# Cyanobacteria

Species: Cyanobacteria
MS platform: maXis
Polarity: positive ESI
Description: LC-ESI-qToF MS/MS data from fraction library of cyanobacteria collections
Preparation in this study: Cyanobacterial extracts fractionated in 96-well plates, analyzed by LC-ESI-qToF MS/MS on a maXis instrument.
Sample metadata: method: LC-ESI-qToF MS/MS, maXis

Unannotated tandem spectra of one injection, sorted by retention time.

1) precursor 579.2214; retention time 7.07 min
135.0784:53 137.1374:56 175.1189:58 295.0763:60 414.7783:54 423.2706:73 447.2459:80 493.2950:77 499.2164:66 500.3329:68 505.2586:56 511.3016:96 535.2997:100 539.2907:81 558.7880:62 565.5817:68 576.4127:70 577.2814:67

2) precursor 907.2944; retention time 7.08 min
171.1160:23 173.0815:21 191.1832:22 215.1204:23 273.2177:29 328.2243:23 345.2304:26 417.2824:21 451.7217:24 461.2595:29 467.2748:100 581.3375:29 847.4908:25 850.4535:21 887.3027:22 903.5173:56 904.5077:60 905.4983:29

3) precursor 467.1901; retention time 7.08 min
110.1076:16 123.0776:17 131.0890:18 163.1473:17 164.1553:19 171.1108:16 201.1605:24 218.1251:18 247.0144:19 251.0777:21 275.2116:17 299.1887:18 306.1361:17 385.2075:19 411.2941:33 459.2040:17 464.2990:44 465.2936:100

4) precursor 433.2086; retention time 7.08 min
131.0867:68 137.0582:77 165.0923:70 183.0454:71 212.0815:74 243.0618:77 267.1058:79 280.1455:70 289.1826:64 303.1563:70 317.1655:67 333.1675:91 341.2382:88 353.1876:73 370.1275:100 408.7622:89 423.2296:64 430.3840:70

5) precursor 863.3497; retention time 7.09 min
199.1155:22 295.0146:49 313.0315:31 314.0367:22 321.2390:23 326.2513:25 331.1791:22 512.2547:23 569.2579:59 587.2643:100 588.2641:59 589.2747:73 591.2925:26 856.4103:24 859.5504:32 860.4783:30 860.5415:23 861.5202:25

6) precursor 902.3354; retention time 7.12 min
143.1076:26 149.1319:26 215.1053:25 273.2171:33 274.2321:22 461.2220:22 579.3182:32 580.3350:41 581.3568:33 588.3253:30 593.2405:26 594.2318:26 609.2556:26 849.4615:28 885.4818:100 886.4777:41 887.4891:37 899.4510:29

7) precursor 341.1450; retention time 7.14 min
123.1149:10 151.0754:10 214.9566:12 237.1049:9 238.2522:11 245.1286:9 251.2001:12 265.1747:11 270.7369:10 273.2177:9 278.1535:10 296.1636:12 296.6877:11 305.1684:10 305.2455:12 311.1342:9 339.1904:100 339.2527:10

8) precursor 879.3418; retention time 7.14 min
187.1448:48 255.2137:27 269.0439:24 273.2196:100 274.2219:26 275.2330:35 543.2753:22 544.2722:34 559.2538:33 565.3006:24 569.2510:20 575.2283:33 579.3227:29 587.2589:48 588.3287:23 593.2370:27 849.4698:29 867.4634:71

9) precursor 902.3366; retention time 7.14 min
259.2102:34 274.2233:34 343.2178:43 345.2384:51 389.2626:40 421.2335:35 463.2541:36 464.2697:42 477.2121:41 579.3235:74 593.2381:54 721.4503:40 725.3893:34 885.4736:100 886.4823:66 887.4741:38 898.4785:33 899.5214:42

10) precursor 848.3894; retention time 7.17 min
122.1036:56 136.1184:58 161.1403:80 197.0934:55 225.0913:68 226.9460:57 259.2394:56 261.0780:67 273.2175:100 329.2482:77 345.2398:71 467.2785:64 523.3026:79 574.2639:57 720.8840:55 789.5128:67 824.0659:67 845.4984:57

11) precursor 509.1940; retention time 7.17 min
97.0619:10 160.0485:10 171.0584:14 189.0903:9 335.0503:11 442.1385:9 445.7272:10 459.2226:9 459.3316:10 467.2726:100 468.2744:28 469.2910:11 470.6885:9 481.2195:9 485.7364:11 501.2180:10 506.2932:10 507.3071:37

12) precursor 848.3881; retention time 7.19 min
263.0813:76 305.2202:70 305.2620:70 369.2655:70 380.3712:70 403.2431:91 405.2497:100 467.2707:96 509.3064:73 568.3088:73 574.2012:66 574.3109:69 590.9814:80 709.2891:70 816.2296:69 827.4899:73 844.5048:73 845.5123:96
